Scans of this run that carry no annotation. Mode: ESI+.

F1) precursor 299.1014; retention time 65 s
(70.067 4.24) (72.080 2.31) (84.082 4.51) (95.050 2.98) (105.036 6.35) (114.067 2.20) (119.034 6.04) (126.056 11.27) (130.086 3.49) (136.063 100.00) (137.062 7.94) (142.087 3.03) (149.130 2.43) (165.053 2.48) (175.041 10.86) (229.157 4.33) (255.137 2.69) (297.145 7.97)

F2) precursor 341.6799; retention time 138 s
(86.097 22.01) (110.072 100.00) (111.072 7.18) (116.073 4.93) (138.068 4.81) (156.078 4.85) (159.076 7.95) (176.079 4.61) (177.064 6.36) (181.048 4.97) (221.102 6.93) (249.098 9.95) (252.111 11.25) (253.093 6.16) (288.112 9.42) (289.104 5.10) (306.118 14.88) (324.135 10.72)

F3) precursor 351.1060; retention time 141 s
(86.097 5.08) (98.062 2.20) (104.054 2.97) (116.073 2.45) (120.084 2.79) (130.068 2.04) (136.062 100.00) (137.065 7.12) (155.113 2.11) (165.054 2.40) (185.084 3.20) (202.110 14.59) (203.111 3.40) (220.119 66.65) (221.121 10.43) (263.145 2.95) (274.089 2.09) (351.106 6.74)

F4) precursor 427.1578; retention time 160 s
(70.066 10.12) (72.082 4.09) (86.098 5.33) (116.073 4.06) (128.108 6.23) (136.063 6.27) (150.078 100.00) (151.079 8.51) (159.112 6.50) (171.112 4.32) (173.129 9.56) (177.094 4.35) (187.108 4.94) (213.124 10.97) (229.156 62.11) (230.160 6.14) (295.114 6.14) (330.203 5.31)

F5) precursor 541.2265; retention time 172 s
(70.066 4.60) (97.032 4.52) (110.072 7.57) (116.072 6.70) (123.056 21.22) (126.058 10.03) (136.074 8.92) (147.044 6.82) (177.058 5.32) (191.070 7.78) (195.112 5.87) (213.125 77.98) (220.106 5.24) (235.154 4.58) (236.141 7.65) (310.177 100.00) (311.178 4.39) (541.225 47.34)

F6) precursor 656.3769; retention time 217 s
(86.098 5.36) (125.072 15.31) (147.078 7.19) (159.094 10.57) (199.181 8.56) (215.139 8.42) (227.177 7.37) (256.146 57.67) (257.148 13.51) (284.140 85.74) (285.143 18.91) (316.131 18.88) (331.081 13.27) (333.157 39.50) (334.159 7.57) (430.208 100.00) (431.211 28.52) (543.295 5.43)

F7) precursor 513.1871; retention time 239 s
(126.023 23.39) (145.027 6.34) (177.055 14.69) (199.148 6.84) (208.066 9.12) (209.134 100.00) (210.137 18.64) (227.143 10.96) (241.157 6.30) (315.213 9.77) (333.221 44.38) (334.224 8.97) (351.230 30.66) (373.163 47.75) (374.167 7.82) (378.098 8.06) (462.270 6.36) (476.244 19.54)

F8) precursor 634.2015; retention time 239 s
(127.039 2.27) (151.075 3.40) (177.055 3.02) (184.075 4.03) (484.242 2.87) (518.223 5.12) (520.274 3.87) (521.279 2.65) (522.253 2.51) (534.219 2.33) (536.236 100.00) (537.239 34.08) (538.235 12.24) (539.236 2.35) (540.227 2.23) (542.246 4.09) (554.243 8.07) (555.242 4.62)

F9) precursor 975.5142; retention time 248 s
(141.018 27.29) (145.050 23.58) (163.061 38.84) (177.044 11.98) (201.164 13.72) (219.173 11.38) (245.188 12.42) (399.325 10.19) (421.346 41.94) (422.354 14.60) (439.358 100.00) (440.358 29.42) (457.366 96.34) (458.371 38.18) (471.343 10.46) (517.317 14.82) (518.322 13.89) (615.390 11.00)

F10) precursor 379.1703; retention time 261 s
(79.056 2.02) (97.032 3.14) (119.088 2.48) (159.119 2.95) (173.085 7.72) (174.093 5.30) (187.102 2.53) (188.107 6.47) (201.116 13.65) (202.124 100.00) (203.126 9.59) (204.131 2.12) (216.140 33.67) (217.146 10.88) (218.155 2.67) (250.127 2.16) (377.233 2.23) (379.170 2.65)

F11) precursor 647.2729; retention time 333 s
(190.087 5.13) (205.097 4.85) (255.114 9.42) (271.108 3.68) (286.132 6.23) (299.140 100.00) (300.144 23.94) (301.120 9.89) (301.148 4.92) (327.133 9.37) (329.149 5.80) (411.156 3.56) (413.170 4.19) (441.166 14.21) (442.170 4.41) (443.183 10.82) (444.187 4.86) (647.271 41.89)

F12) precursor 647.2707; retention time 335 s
(205.098 7.47) (255.114 9.87) (286.130 10.16) (287.139 9.01) (299.141 100.00) (300.143 13.40) (301.121 11.35) (313.157 10.89) (327.134 8.10) (329.146 7.07) (413.178 6.56) (441.168 13.92) (443.184 11.01) (444.184 6.10) (471.311 6.50) (481.078 6.10) (515.226 8.27) (647.274 33.25)

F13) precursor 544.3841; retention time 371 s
(88.114 18.79) (95.085 3.83) (123.043 6.79) (123.119 2.05) (135.120 1.99) (141.019 4.34) (147.045 3.30) (184.075 11.39) (240.234 2.07) (254.251 2.16) (350.343 47.71) (351.346 12.18) (365.309 2.31) (366.339 2.69) (368.353 100.00) (369.356 32.74) (370.358 2.19) (505.228 2.50)

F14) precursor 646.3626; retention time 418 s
(467.319 3.43) (467.348 4.14) (469.330 100.00) (470.334 33.96) (471.285 4.10) (471.326 3.39) (625.343 4.93) (628.419 3.43) (644.014 4.36)

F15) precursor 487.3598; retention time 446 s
(263.052 10.94) (319.111 17.49) (320.114 3.45) (375.176 22.35) (431.235 3.00) (487.360 100.00)

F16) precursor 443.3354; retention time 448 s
(165.095 2.88) (383.370 3.89) (443.336 100.00)

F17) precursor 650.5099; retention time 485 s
(195.004 12.08) (238.047 7.04) (266.286 6.21) (284.294 4.43) (308.292 5.30) (309.302 3.87) (326.304 21.55) (534.525 19.29) (535.532 6.91) (552.536 100.00) (553.539 50.88) (553.685 3.43) (554.542 4.43)

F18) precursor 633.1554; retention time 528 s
(86.098 1.95) (226.874 1.65) (281.057 1.63) (283.267 2.08) (329.243 1.99) (343.015 2.29) (355.073 1.88) (356.066 2.86) (357.067 3.81) (369.383 3.26) (629.597 13.11) (630.487 1.99) (630.601 10.36) (631.441 2.69) (631.542 1.61) (631.596 2.24) (633.150 100.00)

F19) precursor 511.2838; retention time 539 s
(102.090 7.07) (123.081 4.80) (142.940 84.42) (184.890 14.88) (228.232 20.40) (242.851 5.47) (256.264 100.00) (257.268 13.68) (274.272 11.21) (283.266 93.51) (284.267 14.82) (311.296 10.33) (508.552 4.65) (511.278 3.98)

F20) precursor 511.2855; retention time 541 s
(123.044 4.50) (142.939 100.00) (144.070 3.19) (144.936 4.63) (228.233 7.24) (255.236 4.15) (256.264 43.68) (257.270 8.61) (274.264 4.12) (283.265 44.29) (284.268 9.54) (311.296 2.64) (509.263 4.46)

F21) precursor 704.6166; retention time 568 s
(184.073 10.01) (184.891 2.74) (186.080 2.71) (226.952 5.83) (279.003 1.93) (366.142 2.84) (702.796 2.61) (704.616 100.00)

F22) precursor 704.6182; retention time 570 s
(158.967 2.08) (184.073 10.86) (184.889 3.19) (200.955 2.36) (202.768 1.84) (204.086 1.71) (226.952 3.99) (284.816 1.80) (336.927 2.10) (346.790 1.75) (352.800 2.95) (701.384 1.69) (701.442 1.71) (704.617 100.00)

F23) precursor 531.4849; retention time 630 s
(90.978 6.12) (158.966 10.11) (179.066 0.71) (181.083 0.76) (190.923 1.05) (200.953 3.45) (226.953 5.18) (261.069 0.81) (267.121 0.73) (529.413 1.88) (531.486 100.00)

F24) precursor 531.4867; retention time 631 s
(90.977 13.56) (123.042 2.03) (158.964 17.98) (200.952 4.38) (226.953 8.94) (529.413 1.76) (529.452 1.58) (531.486 100.00)

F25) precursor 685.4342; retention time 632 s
(90.979 5.00) (158.966 11.93) (216.923 15.34) (218.920 9.95) (226.952 24.10) (618.582 3.37) (619.462 3.49) (682.446 4.92) (682.700 3.64) (683.270 3.88) (683.432 4.84) (683.534 3.60) (685.435 100.00)

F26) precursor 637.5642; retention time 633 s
(90.978 9.20) (158.965 19.25) (200.952 8.74) (216.923 6.13) (226.952 39.16) (237.111 3.23) (283.263 12.60) (284.264 2.01) (311.297 8.34) (362.927 2.45) (634.486 2.89) (635.165 2.92) (635.397 3.99) (637.566 100.00)

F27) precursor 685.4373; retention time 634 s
(80.949 2.90) (90.977 2.97) (137.058 5.61) (158.965 13.43) (200.956 3.76) (206.891 2.75) (216.921 12.74) (218.921 6.26) (226.953 26.34) (243.942 3.19) (560.501 4.09) (619.471 3.33) (682.361 3.19) (682.399 3.33) (683.438 3.66) (685.435 100.00)

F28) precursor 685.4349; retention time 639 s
(80.949 3.92) (90.977 6.87) (123.043 5.23) (158.965 10.22) (216.923 19.80) (218.921 11.36) (223.103 2.71) (226.951 16.52) (237.112 2.71) (344.866 2.65) (619.471 4.12) (683.425 3.89) (683.515 2.58) (685.437 100.00)

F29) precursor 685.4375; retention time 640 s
(90.977 3.89) (123.044 5.82) (137.062 2.68) (158.965 12.52) (200.955 4.37) (216.923 19.89) (218.921 3.65) (226.951 18.96) (243.939 5.54) (275.084 2.65) (385.177 3.23) (410.851 3.61) (619.467 3.23) (682.531 3.06) (683.362 2.89) (683.427 4.85) (683.554 5.78) (685.435 100.00)

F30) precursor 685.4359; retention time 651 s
(685.436 100.00)

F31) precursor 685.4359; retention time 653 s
(685.436 100.00)

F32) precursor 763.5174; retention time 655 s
(101.072 100.00) (158.964 10.69) (216.923 17.04) (218.922 5.13) (226.953 26.88) (352.902 5.01) (362.922 4.80) (420.887 4.71) (706.473 4.40) (706.627 5.25) (707.640 3.13) (761.490 3.07) (761.607 2.40)

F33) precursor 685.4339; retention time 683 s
(140.067 1.10) (158.966 3.47) (216.923 3.24) (226.954 6.63) (311.305 1.05) (343.218 1.52) (683.354 1.28) (683.424 2.10) (683.633 1.70) (685.435 100.00)

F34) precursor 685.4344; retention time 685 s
(107.968 1.31) (132.990 1.07) (158.965 5.30) (159.039 1.03) (193.086 1.10) (197.080 1.11) (216.922 4.57) (226.952 5.50) (251.124 1.27) (553.332 1.07) (682.570 1.95) (683.429 1.80) (683.633 4.28) (685.434 100.00)

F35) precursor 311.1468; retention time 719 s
(107.964 30.93) (237.114 42.58) (251.126 36.94) (309.326 100.00)

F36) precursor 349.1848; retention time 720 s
(80.947 4.42) (90.978 5.13) (235.093 5.85) (291.160 7.00) (293.133 14.09) (347.220 3.26) (349.183 100.00)

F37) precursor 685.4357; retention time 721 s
(123.042 3.29) (158.968 1.87) (216.926 6.16) (226.954 10.30) (237.111 1.82) (243.944 2.61) (481.291 1.77) (683.353 1.82) (683.438 3.38) (683.621 6.16) (685.435 100.00)

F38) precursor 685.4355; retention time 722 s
(90.979 8.61) (158.965 7.95) (195.099 3.77) (197.082 4.11) (200.952 3.43) (216.925 7.51) (218.920 6.51) (226.952 15.47) (227.951 3.50) (237.113 3.70) (683.438 7.78) (683.584 2.67) (683.634 5.86) (685.436 100.00)

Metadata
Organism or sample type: Mus musculus
MS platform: maXis
Sample: material: feces; health: healthy; treatment: Salmonella infection; sex: male; method: C18 reverse phase, positive ESI, Bruker maXis Impact; extract: 50% methanol; time: day 0
Title: SEED - Mouse Fecal Samples
